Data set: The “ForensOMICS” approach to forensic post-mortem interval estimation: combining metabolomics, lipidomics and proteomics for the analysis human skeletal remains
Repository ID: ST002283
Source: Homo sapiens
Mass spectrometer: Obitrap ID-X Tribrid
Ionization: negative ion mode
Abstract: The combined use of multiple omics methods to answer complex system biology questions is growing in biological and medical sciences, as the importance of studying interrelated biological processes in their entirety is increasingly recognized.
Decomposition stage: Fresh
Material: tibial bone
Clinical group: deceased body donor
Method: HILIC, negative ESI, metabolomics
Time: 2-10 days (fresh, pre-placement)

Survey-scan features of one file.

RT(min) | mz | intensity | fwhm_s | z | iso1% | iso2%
1.64 | 553.2221 | 1.8e5 | 4 | - | - | -
1.64 | 539.2064 | 1.7e5 | 4 | - | - | -
1.64 | 567.2375 | 1.6e5 | 4 | - | - | -
1.64 | 736.3622 | 1.4e5 | 7 | - | - | -
1.64 | 383.1167 | 1.3e5 | 4 | - | - | -
1.64 | 484.1647 | 1.3e5 | 2 | - | - | -
1.64 | 610.2445 | 1.3e5 | 4 | - | - | -
1.64 | 667.3052 | 1.3e5 | 6 | - | - | -
1.64 | 569.2166 | 1.2e5 | 4 | - | - | -
1.64 | 548.0181 | 1.1e5 | 5 | - | - | -
1.64 | 481.2040 | 1.1e5 | 6 | - | - | -
1.64 | 665.3244 | 1.1e5 | 4 | - | - | -
1.64 | 638.2748 | 1.0e5 | 3 | - | - | -
1.64 | 709.3131 | 1.0e5 | 3 | - | - | -
1.64 | 470.1857 | 1.0e5 | 4 | - | - | -
1.64 | 455.1376 | 1.0e5 | 2 | - | - | -
1.64 | 454.1536 | 1.0e5 | 2 | - | - | -
1.64 | 457.2050 | 9.5e4 | 9 | - | - | -
1.64 | 625.2948 | 8.8e4 | 4 | - | - | -
1.64 | 655.3045 | 8.4e4 | 5 | - | - | -
1.64 | 681.3202 | 8.2e4 | 6 | - | - | -
1.64 | 720.3662 | 7.5e4 | 2 | - | - | -
1.64 | 469.2060 | 7.3e4 | 8 | - | - | -
1.64 | 611.2273 | 6.8e4 | 3 | - | - | -
1.64 | 989.3162 | 6.0e4 | 8 | - | - | -
1.64 | 722.3464 | 5.7e4 | 4 | - | - | -
1.65 | 511.2507 | 2.4e5 | 6 | - | - | -
1.65 | 482.1852 | 2.3e5 | 4 | - | - | -
1.65 | 441.2089 | 2.1e5 | 4 | - | - | -
1.65 | 385.1325 | 2.0e5 | 4 | - | - | -
1.65 | 510.1796 | 2.0e5 | 4 | 1 | 32 | -
1.65 | 485.2358 | 1.9e5 | 6 | - | - | -
1.65 | 498.1797 | 1.8e5 | 3 | - | - | -
1.65 | 427.1426 | 1.7e5 | 3 | - | - | -
1.65 | 513.2290 | 1.7e5 | 4 | - | - | -
1.65 | 598.0144 | 1.7e5 | 3 | - | - | -
1.65 | 496.2006 | 1.6e5 | 4 | 1 | 48 | -
1.65 | 541.2229 | 1.5e5 | 3 | - | - | -
1.65 | 415.2319 | 1.5e5 | 4 | - | - | -
1.65 | 509.2345 | 1.4e5 | 6 | - | - | -
1.65 | 496.1643 | 1.4e5 | 3 | - | - | -
1.65 | 512.1955 | 1.4e5 | 4 | - | - | -
1.65 | 570.2874 | 1.4e5 | 5 | - | - | -
1.65 | 524.1951 | 1.4e5 | 4 | - | - | -
1.65 | 468.1694 | 1.4e5 | 3 | - | - | -
1.65 | 439.1425 | 1.4e5 | 4 | - | - | -
1.65 | 580.2713 | 1.3e5 | 6 | - | - | -
1.65 | 455.2249 | 1.3e5 | 7 | - | - | -
1.65 | 469.1532 | 1.3e5 | 3 | - | - | -
1.65 | 428.1764 | 1.3e5 | 4 | - | - | -
1.65 | 597.2484 | 1.3e5 | 3 | - | - | -
1.65 | 552.2770 | 1.2e5 | 5 | - | - | -
1.65 | 453.1584 | 1.2e5 | 3 | - | - | -
1.65 | 569.2546 | 1.2e5 | 5 | - | - | -
1.65 | 609.2497 | 1.2e5 | 4 | - | - | -
1.65 | 595.2321 | 1.1e5 | 3 | - | - | -
1.65 | 457.1533 | 1.1e5 | 3 | - | - | -
1.65 | 695.3345 | 1.1e5 | 5 | - | - | -
1.65 | 669.3202 | 1.1e5 | 9 | - | - | -
1.65 | 582.2516 | 1.0e5 | 5 | - | - | -
1.65 | 542.2061 | 1.0e5 | 2 | - | - | -
1.65 | 579.2375 | 1.0e5 | 2 | - | - | -
1.65 | 624.2973 | 1.0e5 | 7 | - | - | -
1.65 | 584.2665 | 9.8e4 | 3 | - | - | -
1.65 | 425.1268 | 9.8e4 | 2 | - | - | -
1.65 | 395.2418 | 9.8e4 | 4 | - | - | -
1.65 | 764.3548 | 9.7e4 | 4 | - | - | -
1.65 | 581.2536 | 9.4e4 | 3 | - | - | -
1.65 | 724.3601 | 8.6e4 | 6 | - | - | -
1.65 | 525.3022 | 8.6e4 | 14 | - | - | -
1.65 | 437.1778 | 8.4e4 | 3 | - | - | -
1.65 | 556.2724 | 8.1e4 | 10 | - | - | -
1.65 | 851.4270 | 8.0e4 | 6 | - | - | -
1.65 | 501.2309 | 7.7e4 | 6 | - | - | -
1.65 | 557.2559 | 7.7e4 | 4 | - | - | -
1.65 | 440.1757 | 7.6e4 | 5 | - | - | -
1.65 | 663.3456 | 7.6e4 | 6 | - | - | -
1.65 | 357.1396 | 7.5e4 | 4 | - | - | -
1.65 | 793.3803 | 7.1e4 | 5 | - | - | -
1.65 | 544.3118 | 7.0e4 | 6 | - | - | -
1.65 | 511.2134 | 6.9e4 | 4 | - | - | -
1.65 | 712.3634 | 6.5e4 | 4 | - | - | -
1.65 | 658.3979 | 6.4e4 | 5 | - | - | -
1.65 | 384.1002 | 5.4e4 | 2 | - | - | -
1.66 | 593.0276 | 2.1e5 | 3 | - | - | -
1.66 | 582.2873 | 2.0e5 | 5 | - | - | -
1.66 | 497.2351 | 1.7e5 | 5 | - | - | -
1.66 | 615.2643 | 1.7e5 | 2 | - | - | -
1.66 | 412.1818 | 1.6e5 | 5 | - | - | -
1.66 | 442.1918 | 1.6e5 | 7 | - | - | -
1.66 | 399.1483 | 1.6e5 | 3 | - | - | -
1.66 | 596.3017 | 1.5e5 | 8 | - | - | -
1.66 | 439.1936 | 1.5e5 | 6 | - | - | -
1.66 | 555.2387 | 1.5e5 | 5 | - | - | -
1.66 | 679.3535 | 1.5e5 | 6 | - | - | -
1.66 | 483.2191 | 1.4e5 | 5 | - | - | -
1.66 | 484.2017 | 1.4e5 | 5 | 1 | 47 | -
1.66 | 453.2088 | 1.4e5 | 5 | - | - | -
1.66 | 723.3811 | 1.4e5 | 5 | - | - | -
1.66 | 454.1915 | 1.4e5 | 6 | - | - | -
